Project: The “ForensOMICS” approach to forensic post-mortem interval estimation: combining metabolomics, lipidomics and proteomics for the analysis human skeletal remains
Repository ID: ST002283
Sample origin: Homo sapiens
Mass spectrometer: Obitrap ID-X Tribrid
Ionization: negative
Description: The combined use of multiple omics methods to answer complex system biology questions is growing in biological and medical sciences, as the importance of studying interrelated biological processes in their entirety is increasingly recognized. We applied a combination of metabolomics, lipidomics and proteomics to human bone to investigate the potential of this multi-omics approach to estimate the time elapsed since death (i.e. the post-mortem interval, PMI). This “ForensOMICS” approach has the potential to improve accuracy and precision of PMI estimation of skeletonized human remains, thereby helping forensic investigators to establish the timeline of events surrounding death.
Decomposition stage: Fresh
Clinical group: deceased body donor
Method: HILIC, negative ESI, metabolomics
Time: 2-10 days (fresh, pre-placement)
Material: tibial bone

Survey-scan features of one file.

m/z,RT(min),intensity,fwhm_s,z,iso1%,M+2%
533.456,2.54,7.5e4,3,-,-,-
878.570,2.54,6.7e4,9,-,-,-
851.545,2.54,4.4e4,9,-,-,-
416.399,2.55,1.3e5,6,-,-,-
613.429,2.55,9.5e4,6,1,48,-
579.349,2.55,6.4e4,5,-,-,-
623.414,2.55,6.1e4,9,1,37,-
700.622,2.55,6.1e4,3,-,-,-
624.391,2.55,5.8e4,4,-,-,-
433.330,2.55,1.1e5,11,1,38,-
923.723,2.55,5.8e4,6,-,-,-
433.363,2.56,2.1e5,6,1,23,-
468.335,2.56,1.5e5,6,1,16,-
530.349,2.56,8.5e4,6,-,-,-
735.502,2.56,8.3e4,18,-,-,-
418.787,2.56,6.8e4,6,-,-,-
455.383,2.56,6.4e4,5,-,-,-
409.343,2.56,5.9e4,6,-,-,-
882.736,2.56,5.5e4,5,1,79,-
855.734,2.56,4.6e4,4,-,-,-
457.315,2.56,4.2e4,7,-,-,-
552.347,2.57,1.8e5,5,1,24,-
748.646,2.57,1.4e5,7,1,49,19
557.367,2.57,7.0e4,8,-,-,-
1021.981,2.57,6.5e4,3,1,85,-
1159.122,2.57,6.3e4,5,1,86,-
536.322,2.57,5.6e4,7,-,-,-
550.349,2.57,5.6e4,5,-,-,-
810.716,2.57,4.5e4,5,1,47,-
611.505,2.58,2.2e5,6,1,50,-
484.360,2.58,1.8e5,7,1,24,-
884.840,2.58,1.8e5,4,1,65,-
464.282,2.58,1.6e5,5,1,25,-
893.632,2.58,1.4e5,12,-,-,-
725.592,2.58,1.1e5,6,1,54,-
413.982,2.58,1.0e5,3,-,-,-
418.783,2.58,1.0e5,6,-,-,-
683.544,2.58,6.2e4,6,1,49,-
1115.033,2.58,5.3e4,4,-,-,-
558.303,2.59,8.9e4,7,-,-,-
368.279,2.59,4.4e4,6,-,-,-
578.380,2.60,1.3e5,5,1,28,-
372.274,2.60,7.9e4,6,-,-,-
769.544,2.60,7.1e4,9,-,-,-
611.414,2.60,6.1e4,8,1,46,-
807.657,2.60,6.1e4,3,-,-,-
531.328,2.61,4.5e4,8,-,-,-
627.445,2.62,2.0e5,5,1,40,10
712.505,2.62,1.1e5,13,-,-,-
504.269,2.62,6.7e4,7,-,-,-
552.461,2.62,6.6e4,5,1,38,-
580.359,2.62,5.7e4,8,-,-,-
581.366,2.62,4.3e4,5,-,-,-
684.419,2.62,4.3e4,12,1,59,-
593.365,2.63,2.3e5,8,-,-,-
353.182,2.63,1.3e5,5,1,29,-
710.428,2.63,7.3e4,5,-,-,-
565.409,2.63,5.1e4,6,-,-,-
691.290,2.63,4.4e4,5,-,-,-
733.487,2.63,4.3e4,7,-,-,-
626.291,2.63,4.3e4,8,-,-,-
653.461,2.64,2.1e5,7,1,50,-
419.351,2.64,9.7e4,6,1,32,-
594.336,2.64,7.6e4,7,1,34,-
857.651,2.64,7.1e4,5,1,55,-
661.352,2.64,7.1e4,7,-,-,-
648.391,2.64,6.1e4,5,1,49,-
711.432,2.64,5.6e4,4,-,-,-
454.327,2.64,5.1e4,5,-,-,-
395.315,2.64,4.6e4,5,-,-,-
795.614,2.65,4.7e4,5,-,-,-
620.352,2.66,1.1e5,6,1,24,-
561.354,2.66,6.3e4,6,-,-,-
588.373,2.66,5.9e4,6,-,-,-
688.339,2.66,4.6e4,6,-,-,-
562.357,2.66,4.4e4,4,-,-,-
783.559,2.67,1.5e5,6,1,48,-
545.331,2.68,5.3e4,7,-,-,-
625.430,2.69,1.1e5,7,1,44,-
438.297,2.69,8.6e4,5,1,29,-
761.519,2.69,4.2e4,19,-,-,-
807.152,2.70,8.2e4,5,1,62,55
731.155,2.70,6.8e4,4,1,60,38
675.387,2.70,5.2e4,9,-,-,-
1067.013,2.71,5.6e4,9,-,-,-
472.363,2.71,4.9e4,5,-,-,-
539.393,2.72,9.9e4,8,-,-,-
478.292,2.72,8.4e4,5,-,-,-
571.345,2.73,6.8e4,9,-,-,-
445.258,2.73,6.4e4,10,1,31,-
371.064,2.73,5.1e4,6,-,-,-
374.326,2.74,1.3e5,6,-,-,-
498.378,2.76,5.1e4,6,-,-,-
694.306,2.77,5.0e4,2,-,-,-
558.331,2.78,1.4e5,5,-,-,-
403.322,2.78,1.2e5,6,-,-,-
688.310,2.78,1.1e5,8,-,-,-
521.081,2.78,9.6e4,4,1,37,-
467.336,2.78,8.6e4,4,-,-,-
626.317,2.78,6.6e4,6,-,-,-
